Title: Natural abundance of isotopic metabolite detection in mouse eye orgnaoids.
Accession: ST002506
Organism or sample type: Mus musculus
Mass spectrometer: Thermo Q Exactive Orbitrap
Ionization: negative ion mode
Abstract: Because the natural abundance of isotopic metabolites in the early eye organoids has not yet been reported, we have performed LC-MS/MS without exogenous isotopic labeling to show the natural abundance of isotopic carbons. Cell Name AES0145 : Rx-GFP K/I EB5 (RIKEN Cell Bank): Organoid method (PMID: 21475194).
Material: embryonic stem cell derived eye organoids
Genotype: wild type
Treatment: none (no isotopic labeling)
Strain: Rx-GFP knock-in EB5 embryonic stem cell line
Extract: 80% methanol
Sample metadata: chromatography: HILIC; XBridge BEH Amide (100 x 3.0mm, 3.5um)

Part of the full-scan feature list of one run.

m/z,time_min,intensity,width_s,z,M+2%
563.9690,14.91,1.0e5,20,1,-
282.4788,14.91,8.5e4,26,-,-
89.0351,14.91,8.4e4,7,-,-
157.0986,14.91,3.9e4,124,-,-
127.0148,14.91,3.7e4,147,-,-
181.0539,14.91,3.4e4,78,-,-
252.4684,14.91,3.3e4,23,-,-
296.4854,14.94,5.8e4,15,-,-
157.0800,14.94,4.4e4,45,-,-
144.0761,14.94,3.5e4,83,-,-
90.0193,14.96,2.7e5,82,-,-
89.0480,14.99,3.4e5,10,1,-
89.0008,14.99,9.2e4,8,-,-
140.9729,14.99,4.6e4,36,-,-
88.0191,14.99,3.7e4,18,-,-
133.0328,14.99,3.4e4,112,-,-
89.0143,15.02,7.2e4,8,-,-
120.0383,15.02,3.8e4,61,-,-
159.0664,15.02,3.8e4,69,-,-
89.0343,15.05,1.5e5,13,-,-
272.4715,15.07,3.9e4,20,-,-
116.0457,15.10,5.6e4,15,-,-
271.4725,15.13,2.0e5,20,2,-
130.0826,15.13,1.7e5,43,-,-
301.4832,15.13,1.3e5,20,-,-
78.9593,15.13,1.2e5,17,-,-
116.0674,15.13,1.1e5,76,-,-
129.0768,15.13,3.8e4,20,-,-
130.0932,15.16,1.7e5,8,-,-
108.9018,15.16,8.4e4,8,-,-
130.0950,15.16,7.9e4,35,-,-
141.0246,15.16,4.3e4,21,-,-
92.9287,15.18,2.9e5,10,-,-
130.0510,15.18,1.6e5,50,-,-
114.0590,15.18,9.4e4,15,-,-
114.0602,15.18,6.0e4,23,-,-
110.8990,15.18,5.1e4,26,-,-
89.0342,15.21,1.5e5,25,-,-
130.1268,15.21,8.8e4,66,-,-
117.0686,15.21,6.1e4,43,-,-
92.0261,15.21,4.7e4,10,-,-
129.9302,15.21,4.4e4,59,-,-
102.0202,15.21,3.8e4,26,-,-
115.9394,15.21,3.4e4,144,-,-
89.0472,15.24,4.5e5,23,-,-
89.0437,15.24,2.6e5,25,-,-
130.1281,15.24,7.3e4,33,-,-
116.1052,15.24,6.0e4,40,-,-
92.0586,15.24,5.8e4,46,-,-
105.0343,15.27,5.5e4,31,-,-
88.9359,15.29,2.3e5,23,-,-
106.0413,15.29,1.0e5,13,-,-
88.8490,15.29,4.4e4,111,-,-
89.0158,15.32,1.1e5,30,-,-
247.1199,15.32,4.5e4,13,-,-
89.0442,15.35,2.0e5,7,-,-
112.0552,15.35,7.4e4,31,-,-
62.0213,15.35,4.7e4,99,-,-
116.0628,15.38,1.7e5,18,-,-
123.0483,15.40,7.6e4,33,-,-
130.0827,15.43,1.5e5,31,-,-
116.0456,15.43,4.5e4,28,-,-
89.0020,15.46,3.8e5,26,-,-
88.0381,15.46,6.1e4,40,-,-
114.0518,15.46,3.9e4,13,-,-
356.1037,15.49,5.9e4,61,-,-
92.0260,15.49,4.4e4,13,-,-
266.1442,15.51,6.7e5,572,-,-
119.0349,15.51,6.2e5,181,-,-
112.0544,15.51,1.0e5,12,-,-
135.9710,15.54,9.9e4,165,-,-
163.0901,15.54,4.4e4,33,-,-
89.0006,15.57,7.5e4,10,-,-
89.0029,15.60,3.5e5,8,-,-
89.0437,15.60,2.4e5,15,-,-
130.0831,15.60,1.5e5,12,-,-
89.0154,15.60,1.0e5,15,-,-
92.0338,15.62,2.8e5,7,-,-
89.0473,15.65,4.3e5,12,-,-
88.9362,15.65,1.9e5,10,-,-
89.0158,15.65,1.9e5,7,-,-
89.0351,15.65,1.0e5,8,-,-
130.1277,15.65,8.3e4,15,-,-
223.0499,15.68,6.9e4,35,-,-
112.0227,15.68,3.8e4,157,-,-
184.0101,15.68,3.4e4,124,-,-
74.0248,15.71,7.3e5,46,-,-
221.0528,15.71,1.8e5,99,-,-
92.9287,15.74,3.6e5,8,-,-
94.9257,15.74,2.0e5,8,-,-
96.9609,15.74,6.5e4,13,-,-
108.0126,15.74,5.7e4,7,-,-
218.0354,15.74,5.4e4,18,-,-
92.0260,15.74,3.8e4,12,-,-
161.0745,15.74,3.5e4,139,-,-
131.0844,15.76,8.7e4,107,-,-
132.0301,15.76,6.9e4,31,-,-
85.0299,15.76,6.5e4,209,-,-
61.0204,15.79,4.5e5,20,-,-
89.0345,15.79,1.7e5,13,-,-
130.0822,15.79,1.7e5,60,-,-
130.0510,15.79,1.7e5,35,-,-
116.0379,15.79,5.8e4,65,-,-
104.0544,15.79,3.8e4,36,-,-
88.1277,15.79,3.5e4,35,-,-
116.0456,15.82,4.5e4,17,-,-
89.0438,15.85,2.6e5,15,-,-
114.0653,15.85,9.2e4,26,-,-
165.0193,15.85,7.3e4,101,-,-
116.1061,15.85,4.3e4,15,-,-
156.1029,15.87,4.8e4,65,-,-
117.0686,15.90,6.3e4,30,-,-
121.0328,15.90,4.0e4,50,-,-
135.0299,15.90,3.4e4,31,-,-
146.0458,15.93,5.0e5,17,1,-
89.0027,15.93,3.7e5,12,1,-
145.0618,15.93,1.8e5,26,-,-
116.0675,15.93,1.1e5,40,-,-
180.0665,15.93,8.0e4,17,-,-
200.0539,15.93,6.6e4,12,-,-
141.0117,15.93,6.4e4,30,-,-
218.1031,15.93,6.4e4,18,-,-
115.0036,15.93,5.8e4,45,-,-
164.0387,15.93,4.9e4,23,-,-
178.9782,15.93,4.4e4,28,-,-
114.0519,15.93,4.4e4,12,-,-
112.0475,15.93,4.1e4,61,-,-
112.9855,15.93,3.9e4,55,-,-
105.0196,15.93,3.8e4,30,-,-
203.0824,15.93,3.6e4,15,-,-
74.0248,15.96,7.5e5,43,1,-
89.0463,15.96,4.3e5,13,1,-
215.0327,15.96,1.0e5,13,-,-
176.0096,15.96,4.1e4,13,-,-
134.8947,15.96,3.5e4,15,-,-
108.9019,15.98,7.9e4,8,-,-
172.0801,15.98,3.6e4,124,-,-
174.0409,15.98,3.5e4,23,-,-
89.0346,16.01,2.1e5,22,-,-
98.9677,16.01,1.3e5,35,-,-
132.9463,16.01,1.2e5,33,-,-
146.9829,16.01,4.8e4,15,-,-
130.0687,16.01,4.7e4,17,-,-
61.0204,16.04,4.4e5,8,-,-
117.0684,16.04,6.3e4,22,-,-
136.0516,16.07,1.0e5,139,-,-
185.0816,16.07,3.3e4,78,-,-
87.0093,16.09,5.2e5,160,-,-
89.1133,16.09,4.0e5,23,-,-
236.9921,16.09,7.4e4,140,-,-
116.2032,16.09,4.8e4,73,-,-
88.9358,16.12,2.3e5,12,-,-
89.0116,16.12,4.0e4,12,-,-
129.0767,16.12,3.9e4,48,-,-
92.0112,16.15,6.4e4,93,-,-
273.0568,16.15,3.7e4,60,-,-
61.0204,16.18,4.5e5,13,-,-
130.0509,16.18,1.6e5,20,-,-
107.0457,16.18,1.5e5,241,-,-
116.0638,16.18,1.2e5,10,-,-
116.0677,16.18,1.1e5,45,-,-
116.0456,16.18,5.3e4,35,-,-
112.0555,16.18,5.1e4,38,-,-
89.0486,16.20,1.4e5,12,-,-
114.0600,16.20,4.8e4,18,-,-
89.0698,16.23,3.4e4,226,-,-
146.0458,16.26,1.4e5,8,-,-
130.1038,16.26,4.3e4,58,-,-
92.0258,16.26,3.9e4,10,-,-
198.9911,16.29,3.8e4,76,-,-
157.0987,16.29,3.4e4,92,-,-
89.0348,16.31,1.9e5,10,-,-
112.0542,16.31,8.3e4,20,-,-
299.0028,16.31,3.6e4,53,-,-
203.0297,16.34,5.2e4,144,-,-
256.9610,16.34,5.2e4,20,-,-
194.9057,16.37,6.9e4,45,-,-
141.0111,16.37,5.4e4,33,-,-
112.0475,16.37,4.1e4,28,-,-
89.0339,16.40,1.9e5,10,-,-
130.0696,16.40,4.4e4,76,-,-
112.0556,16.40,4.1e4,17,-,-
258.9839,16.42,3.5e4,30,-,-
146.0458,16.45,4.9e5,7,-,-
145.0617,16.45,1.6e5,8,-,-
176.9810,16.45,9.9e4,28,-,-
180.0665,16.45,9.6e4,10,-,-
215.0327,16.45,8.9e4,10,-,-
218.1031,16.45,7.3e4,12,-,-
200.0539,16.45,6.6e4,13,-,-
96.9609,16.45,6.0e4,10,-,-
92.0389,16.45,3.7e4,10,-,-
89.0024,16.48,4.4e5,8,-,-
208.9345,16.48,1.8e5,74,-,-
252.9784,16.48,1.4e5,30,-,-
286.9118,16.48,4.5e4,48,-,-
250.9814,16.51,2.8e5,66,-,-
293.0283,16.51,2.1e5,58,-,-
221.0306,16.51,1.7e5,102,-,-
94.9257,16.51,1.5e5,15,-,-
173.1041,16.51,1.1e5,5,-,-
210.9315,16.51,8.7e4,53,-,-
295.0254,16.51,7.9e4,48,-,-
117.0685,16.51,5.7e4,18,-,-
191.0562,16.51,5.4e4,43,-,-
92.1279,16.51,5.3e4,33,-,-
190.0179,16.51,4.3e4,92,-,-
90.0193,16.54,2.8e5,83,-,-
92.9287,16.54,2.7e5,30,-,-
130.0510,16.54,1.6e5,10,-,-
108.9018,16.54,7.0e4,8,-,-
89.0483,16.56,3.4e5,12,-,-
89.0155,16.56,2.2e5,13,-,-
88.9367,16.56,1.9e5,18,-,-
130.0822,16.56,1.8e5,25,-,-
131.0844,16.56,5.4e4,12,-,-
105.0344,16.56,5.0e4,10,-,-
130.0710,16.56,4.4e4,30,-,-
121.0327,16.56,4.3e4,61,-,-
257.0153,16.56,3.8e4,28,-,-
232.9245,16.59,8.5e4,58,-,-
189.0968,16.59,3.5e4,71,-,-
114.0518,16.62,4.5e4,18,-,-
116.1061,16.65,4.8e4,46,-,-
74.0248,16.67,7.1e5,12,-,-
89.1132,16.67,4.4e5,18,-,-
99.0475,16.67,5.4e4,264,-,-
130.1276,16.70,8.8e4,26,-,-
92.0586,16.70,7.4e4,41,-,-
141.0227,16.70,5.0e4,15,-,-
129.0768,16.70,3.7e4,46,-,-
133.0328,16.70,3.6e4,56,-,-
117.0192,16.73,3.7e5,30,-,-
88.9359,16.73,2.4e5,15,-,-
130.0510,16.73,1.7e5,34,-,-
215.0326,16.73,9.4e4,10,-,-
146.0458,16.76,4.5e5,13,1,39
133.0141,16.76,3.1e5,15,-,-
116.0629,16.76,1.5e5,25,-,-
89.0346,16.76,1.5e5,15,-,-
132.0301,16.76,6.3e4,10,-,-
105.0417,16.76,5.2e4,89,-,-
108.0127,16.76,5.1e4,7,-,-
174.0408,16.76,4.6e4,8,-,-
135.0299,16.76,4.6e4,12,-,-
195.0510,16.76,4.2e4,21,-,-
126.0469,16.76,3.6e4,23,-,-
180.0665,16.78,7.4e4,15,-,-
92.0117,16.78,6.2e4,34,-,-
89.0027,16.81,4.9e5,20,-,-
87.0205,16.81,4.2e4,81,-,-
134.9435,16.81,3.8e4,58,-,-
151.0707,16.81,3.8e4,25,-,-
88.0045,16.81,3.7e4,69,-,-
130.0824,16.84,1.8e5,31,-,-
116.0673,16.84,1.2e5,48,-,-
231.0628,16.84,9.3e4,18,-,-
202.0291,16.84,8.3e4,15,-,-
88.8490,16.84,4.3e4,41,-,-
141.0109,16.84,3.4e4,8,-,-
116.0628,16.89,1.8e5,13,-,-
113.0486,16.89,7.0e4,62,-,-
121.0506,16.89,6.9e4,75,-,-
116.0456,16.89,5.6e4,23,-,-
165.0668,16.89,5.4e4,43,-,-
114.0598,16.89,4.7e4,16,-,-
128.0542,16.89,3.3e4,15,-,-
144.0761,16.92,4.2e4,44,-,-
89.0018,16.95,4.1e5,13,-,-
397.1198,16.95,4.1e4,23,-,-
89.0470,16.97,4.0e5,8,-,-
116.0455,16.97,4.9e4,7,-,-
117.0685,17.00,5.9e4,13,-,-
337.1105,17.03,4.2e4,31,-,-
255.1073,17.06,4.9e5,52,1,-
173.1120,17.06,9.9e4,15,-,-
116.1061,17.06,5.4e4,18,-,-
145.0795,17.06,5.3e4,7,-,-
173.1671,17.06,4.5e4,16,-,-
227.0047,17.06,4.5e4,25,-,-
156.0777,17.08,1.7e5,46,-,-
315.1159,17.08,1.3e5,33,1,-
123.0483,17.08,8.0e4,91,-,-
401.2009,17.08,5.8e4,41,-,-
385.1721,17.08,5.0e4,18,-,-
173.0941,17.08,5.0e4,31,-,-
170.1119,17.08,4.5e4,49,-,-
108.0570,17.08,4.5e4,20,-,-
145.0869,17.08,3.6e4,38,-,-
347.2162,17.11,3.3e5,34,1,-
369.1982,17.11,1.3e5,36,-,-
116.0676,17.11,1.1e5,29,-,-
271.0811,17.11,1.1e5,51,-,-
180.0878,17.11,9.9e4,186,-,-
105.0342,17.11,5.5e4,26,-,-
128.0448,17.11,3.7e4,29,-,-
173.0978,17.14,7.8e4,52,-,-
191.0198,17.14,4.9e4,59,-,-
173.1147,17.14,4.6e4,21,-,-
543.3097,17.14,3.6e4,11,-,-
130.0697,17.14,3.5e4,29,-,-
74.0248,17.17,6.5e5,10,-,-
130.0824,17.17,1.9e5,54,-,-
173.0965,17.17,1.1e5,39,-,-
357.1662,17.17,4.3e4,29,-,-
60.0194,17.17,4.0e4,11,-,-
148.0517,17.17,3.7e4,109,-,-
145.0920,17.19,2.9e5,15,-,-
174.1018,17.19,2.0e5,46,-,-
130.0507,17.19,1.6e5,13,-,-
145.0517,17.19,1.5e5,8,-,-
341.1920,17.19,1.5e5,44,-,-
521.3273,17.19,1.0e5,29,-,-
145.0909,17.19,9.2e4,26,-,-
307.0800,17.19,6.4e4,48,-,-
145.1168,17.19,4.7e4,34,-,-
92.0256,17.19,4.7e4,10,-,-
96.0099,17.19,4.6e4,56,-,-
356.1706,17.19,3.8e4,39,-,-
76.9702,17.19,3.7e4,44,-,-
89.0021,17.22,4.6e5,13,-,-
173.1120,17.22,1.1e5,25,-,-
130.0469,17.22,1.0e5,59,-,-
173.1107,17.22,8.3e4,36,-,-
557.3058,17.22,7.1e4,31,-,-
114.0597,17.22,4.5e4,18,-,-
209.0810,17.25,7.3e4,36,-,-
117.0685,17.25,6.2e4,13,-,-
137.0833,17.25,4.5e4,44,-,-
222.0982,17.25,3.9e4,163,-,-
145.0501,17.27,1.4e5,8,-,-
263.1355,17.27,7.2e4,38,-,-
147.1050,17.27,6.4e4,41,-,-
145.0878,17.27,6.1e4,31,-,-
175.1085,17.27,5.6e4,46,-,-
60.9930,17.27,5.3e4,28,-,-
89.0472,17.30,4.7e5,15,-,-
89.0156,17.30,1.7e5,20,-,-
383.1932,17.30,5.7e4,33,-,-
234.0982,17.30,5.4e4,94,-,-
82.0412,17.30,4.8e4,16,-,-
168.0863,17.30,3.8e4,43,-,-
89.1132,17.33,2.8e5,10,-,-
89.0437,17.33,2.2e5,7,-,-
145.0797,17.33,8.3e4,29,-,-
203.0568,17.33,5.5e4,56,-,-
147.1048,17.33,5.1e4,23,-,-
319.2100,17.33,4.5e4,33,-,-
145.1189,17.33,4.0e4,38,-,-
74.0248,17.36,6.8e5,26,1,-
89.0027,17.36,4.3e5,16,-,-
89.0438,17.36,2.9e5,18,-,-
195.0870,17.36,4.5e4,69,-,-
60.0199,17.36,4.0e4,20,-,-
373.1947,17.38,5.6e4,21,1,-
88.0631,17.38,4.4e4,74,-,-
185.0906,17.38,3.7e4,41,-,-
169.0977,17.38,3.4e4,39,-,-
331.1819,17.41,1.3e5,52,-,-
92.0379,17.41,1.1e5,26,-,-
130.1268,17.41,9.4e4,70,-,-
92.0587,17.41,7.2e4,44,-,-
173.1650,17.41,4.5e4,51,-,-
129.0767,17.41,4.4e4,15,-,-
227.1012,17.44,5.2e5,51,1,-
145.1030,17.44,2.9e5,46,-,-
319.0635,17.44,2.3e5,52,-,-
243.0751,17.44,1.6e5,49,-,-
145.1059,17.44,1.3e5,47,-,-
116.0673,17.44,1.2e5,57,-,-
313.1857,17.44,8.9e4,43,-,-
336.2230,17.44,8.7e4,59,-,-
123.0483,17.44,7.5e4,21,-,-
116.0456,17.44,5.2e4,16,-,-
88.9359,17.47,2.5e5,16,-,-
116.0628,17.47,1.6e5,26,-,-
144.9132,17.47,6.2e4,36,-,-
117.0684,17.47,4.8e4,20,-,-
88.8489,17.47,4.7e4,25,-,-
161.0744,17.47,4.2e4,52,-,-
129.9314,17.47,3.9e4,28,-,-
241.0860,17.49,7.1e4,44,-,-
97.0779,17.49,3.7e4,49,-,-
146.0954,17.52,2.9e5,49,-,-
287.1097,17.52,2.3e5,49,1,15
145.2821,17.52,1.1e5,29,-,-
144.9157,17.52,5.7e4,31,-,-
90.0309,17.52,5.6e4,20,-,-
184.0103,17.52,4.1e4,10,-,-
145.1042,17.55,3.5e5,44,-,-
145.1076,17.55,7.3e4,41,-,-
114.0589,17.55,7.2e4,43,-,-
244.1133,17.55,4.8e4,39,-,-
320.0638,17.55,3.6e4,20,-,-
92.9287,17.58,2.6e5,11,-,-
94.9257,17.58,1.7e5,10,-,-
146.9829,17.58,7.3e4,8,-,-
145.1463,17.60,1.3e5,34,-,-
99.0936,17.60,4.1e4,46,-,-
145.0929,17.63,2.6e5,38,-,-
